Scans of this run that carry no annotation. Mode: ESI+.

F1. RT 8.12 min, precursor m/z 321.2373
	179.138 | 5
	199.024 | 5
	255.896 | 5
	275.203 | 4
	276.224 | 5
	279.108 | 5
	281.185 | 5
	301.141 | 4
	301.929 | 6
	302.867 | 5
	318.664 | 5
	319.223 | 22
	319.667 | 5
	321.241 | 100

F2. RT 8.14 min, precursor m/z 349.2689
	160.134 | 4
	196.121 | 4
	204.853 | 5
	204.984 | 4
	221.125 | 4
	223.068 | 5
	285.117 | 4
	285.228 | 5
	305.181 | 4
	306.197 | 5
	307.159 | 4
	347.131 | 4
	347.221 | 6
	349.272 | 100

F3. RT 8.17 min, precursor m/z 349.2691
	70.945 | 5
	119.073 | 5
	152.950 | 6
	153.034 | 5
	185.133 | 6
	215.058 | 5
	282.960 | 5
	291.232 | 5
	293.215 | 6
	300.364 | 7
	309.721 | 5
	335.286 | 5
	347.198 | 6
	349.272 | 100

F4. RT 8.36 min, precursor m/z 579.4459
	97.070 | 8
	105.071 | 13
	115.087 | 7
	134.096 | 7
	150.091 | 25
	162.125 | 15
	227.951 | 7
	269.170 | 7
	357.919 | 8
	372.362 | 11
	380.060 | 7
	414.369 | 13
	577.422 | 8
	579.451 | 100

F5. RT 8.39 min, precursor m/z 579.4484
	105.070 | 10
	122.093 | 3
	150.092 | 10
	151.106 | 2
	162.124 | 3
	251.162 | 2
	269.165 | 8
	308.203 | 2
	372.358 | 2
	373.363 | 2
	396.362 | 4
	414.372 | 9
	577.387 | 2
	579.452 | 100

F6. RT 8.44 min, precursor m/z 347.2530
	197.886 | 2
	213.971 | 2
	239.236 | 2
	249.216 | 2
	259.907 | 2
	278.893 | 2
	283.895 | 2
	286.914 | 2
	303.234 | 2
	305.836 | 2
	315.146 | 2
	332.686 | 2
	345.324 | 2
	347.256 | 100

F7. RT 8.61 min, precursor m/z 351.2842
	142.997 | 10
	143.111 | 9
	149.137 | 9
	167.045 | 10
	184.189 | 9
	196.969 | 9
	225.046 | 8
	225.096 | 11
	267.161 | 9
	292.926 | 10
	309.732 | 12
	331.309 | 18
	349.183 | 100
	351.288 | 71

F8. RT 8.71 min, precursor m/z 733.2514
	140.054 | 9
	205.040 | 9
	207.098 | 10
	235.128 | 41
	291.198 | 11
	292.198 | 10
	293.202 | 8
	305.092 | 100
	306.098 | 16
	429.073 | 9
	466.041 | 11
	517.228 | 12
	730.487 | 10
	733.258 | 19

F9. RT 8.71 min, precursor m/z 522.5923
	140.079 | 6
	201.065 | 8
	239.237 | 6
	248.030 | 6
	257.241 | 6
	270.306 | 12
	306.142 | 6
	348.270 | 6
	391.171 | 7
	435.216 | 7
	457.292 | 7
	519.134 | 6
	520.346 | 6
	522.595 | 100

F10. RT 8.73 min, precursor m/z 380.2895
	126.057 | 7
	144.070 | 6
	159.113 | 5
	295.193 | 14
	301.210 | 24
	313.201 | 11
	315.234 | 6
	331.228 | 5
	334.147 | 6
	340.169 | 6
	342.230 | 5
	360.250 | 6
	377.310 | 6
	380.293 | 100

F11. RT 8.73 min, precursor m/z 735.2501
	235.130 | 32
	305.092 | 100
	306.098 | 15
	307.084 | 16
	380.297 | 24
	381.307 | 10
	429.076 | 13
	465.050 | 9
	466.055 | 10
	481.034 | 11
	518.230 | 10
	618.389 | 9
	733.260 | 18
	735.254 | 37

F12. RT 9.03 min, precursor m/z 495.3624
	137.137 | 4
	158.963 | 3
	226.954 | 6
	288.924 | 7
	301.186 | 4
	362.918 | 6
	379.385 | 4
	427.865 | 3
	433.246 | 4
	478.232 | 4
	492.299 | 6
	493.218 | 5
	493.424 | 4
	495.365 | 100

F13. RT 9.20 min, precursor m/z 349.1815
	108.115 | 4
	131.082 | 4
	189.012 | 5
	242.116 | 4
	292.861 | 4
	294.816 | 5
	301.894 | 5
	318.664 | 4
	347.129 | 4
	347.293 | 5
	349.183 | 100

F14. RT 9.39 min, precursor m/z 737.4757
	158.963 | 12
	226.950 | 17
	288.201 | 11
	305.095 | 13
	379.317 | 13
	430.951 | 12
	459.069 | 27
	461.063 | 11
	540.732 | 14
	558.516 | 17
	573.738 | 11
	597.817 | 11
	735.496 | 12
	737.481 | 100

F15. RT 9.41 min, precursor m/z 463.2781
	169.047 | 26
	180.058 | 28
	207.096 | 27
	243.152 | 35
	243.941 | 35
	255.954 | 25
	256.971 | 30
	345.251 | 27
	371.841 | 25
	373.220 | 34
	389.217 | 34
	421.840 | 24
	428.220 | 34
	463.282 | 100

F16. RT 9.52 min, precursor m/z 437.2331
	82.051 | 11
	191.144 | 9
	199.128 | 12
	239.242 | 10
	289.923 | 9
	320.859 | 9
	333.165 | 9
	354.126 | 10
	355.664 | 10
	371.159 | 9
	434.341 | 10
	435.184 | 10
	435.291 | 11
	437.235 | 100

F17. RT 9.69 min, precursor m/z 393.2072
	107.085 | 7
	149.021 | 7
	173.066 | 6
	181.198 | 6
	188.949 | 6
	227.096 | 6
	338.889 | 7
	349.330 | 8
	362.198 | 6
	390.346 | 8
	391.203 | 9
	391.263 | 9
	391.288 | 14
	393.209 | 100

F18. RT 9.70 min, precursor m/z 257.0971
	127.080 | 10
	137.095 | 9
	181.088 | 7
	189.105 | 10
	236.896 | 8
	240.151 | 7
	257.100 | 100

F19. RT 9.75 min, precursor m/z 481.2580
	138.056 | 8
	171.004 | 8
	194.133 | 7
	227.243 | 9
	301.162 | 7
	333.132 | 7
	340.364 | 7
	341.201 | 7
	348.296 | 7
	461.288 | 7
	478.449 | 8
	479.242 | 7
	479.274 | 9
	481.259 | 100

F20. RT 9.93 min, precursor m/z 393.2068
	158.966 | 11
	279.083 | 4
	297.965 | 4
	305.181 | 4
	310.886 | 4
	323.057 | 4
	325.088 | 5
	325.989 | 4
	327.932 | 4
	390.269 | 4
	391.100 | 4
	391.198 | 14
	391.313 | 4
	393.209 | 100

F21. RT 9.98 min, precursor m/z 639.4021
	142.058 | 9
	158.968 | 11
	215.088 | 9
	283.268 | 13
	326.324 | 8
	345.083 | 7
	470.926 | 7
	504.948 | 7
	561.070 | 7
	561.362 | 7
	569.310 | 10
	607.406 | 7
	637.406 | 16
	639.408 | 100

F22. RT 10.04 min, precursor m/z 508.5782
	144.075 | 9
	184.895 | 9
	265.960 | 11
	288.924 | 9
	336.822 | 9
	348.163 | 9
	366.194 | 10
	381.189 | 10
	405.238 | 9
	442.919 | 9
	470.974 | 9
	471.738 | 9
	476.301 | 9
	508.580 | 100

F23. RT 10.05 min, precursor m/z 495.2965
	97.062 | 2
	104.091 | 2
	144.082 | 2
	158.964 | 5
	185.163 | 3
	226.953 | 13
	294.934 | 2
	362.931 | 5
	363.191 | 2
	471.799 | 3
	493.216 | 2
	493.308 | 2
	493.564 | 2
	495.300 | 100

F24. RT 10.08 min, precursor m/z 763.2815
	220.933 | 13
	223.811 | 12
	226.951 | 15
	235.130 | 25
	263.165 | 26
	305.094 | 100
	306.096 | 19
	429.074 | 12
	467.045 | 12
	511.293 | 16
	545.262 | 20
	760.499 | 17
	761.293 | 17
	763.285 | 18

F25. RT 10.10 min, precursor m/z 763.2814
	216.922 | 9
	235.131 | 24
	263.164 | 24
	288.924 | 11
	305.093 | 100
	306.098 | 30
	307.088 | 9
	319.226 | 12
	429.092 | 13
	445.213 | 9
	466.041 | 13
	522.601 | 9
	761.290 | 16
	763.288 | 20

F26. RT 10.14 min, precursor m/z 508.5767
	137.097 | 8
	247.197 | 11
	306.890 | 13
	327.212 | 8
	437.231 | 8
	438.254 | 9
	439.249 | 9
	451.788 | 8
	461.737 | 9
	492.539 | 8
	505.166 | 8
	506.327 | 10
	506.596 | 12
	508.581 | 100

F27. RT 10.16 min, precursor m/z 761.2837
	217.194 | 7
	226.952 | 9
	235.129 | 16
	263.167 | 10
	299.107 | 8
	305.092 | 100
	306.093 | 16
	319.227 | 9
	352.229 | 8
	430.922 | 8
	464.057 | 12
	467.062 | 7
	481.049 | 9
	606.510 | 9

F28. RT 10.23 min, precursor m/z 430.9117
	90.977 | 9
	142.018 | 10
	162.052 | 9
	226.953 | 100
	275.167 | 8
	285.077 | 9
	304.240 | 8
	362.929 | 12
	388.240 | 8
	388.723 | 15
	393.371 | 9
	428.246 | 10
	429.250 | 20
	429.312 | 15

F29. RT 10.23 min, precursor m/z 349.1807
	88.000 | 5
	112.100 | 5
	131.078 | 7
	302.860 | 5
	303.196 | 6
	303.841 | 5
	316.940 | 5
	330.273 | 5
	346.149 | 5
	347.135 | 5
	347.166 | 8
	349.183 | 100

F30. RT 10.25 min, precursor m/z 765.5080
	226.951 | 17
	235.132 | 15
	263.162 | 34
	305.096 | 35
	306.098 | 12
	362.928 | 9
	430.910 | 15
	498.904 | 8
	509.269 | 35
	510.280 | 9
	566.882 | 8
	762.512 | 11
	763.509 | 15
	765.509 | 100

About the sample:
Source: Cyanobacteria
Acquired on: maXis
Preparation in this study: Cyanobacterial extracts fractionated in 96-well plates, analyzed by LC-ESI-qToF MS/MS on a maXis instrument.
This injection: method: LC-ESI-qToF MS/MS, maXis
Data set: Cyanobacteria
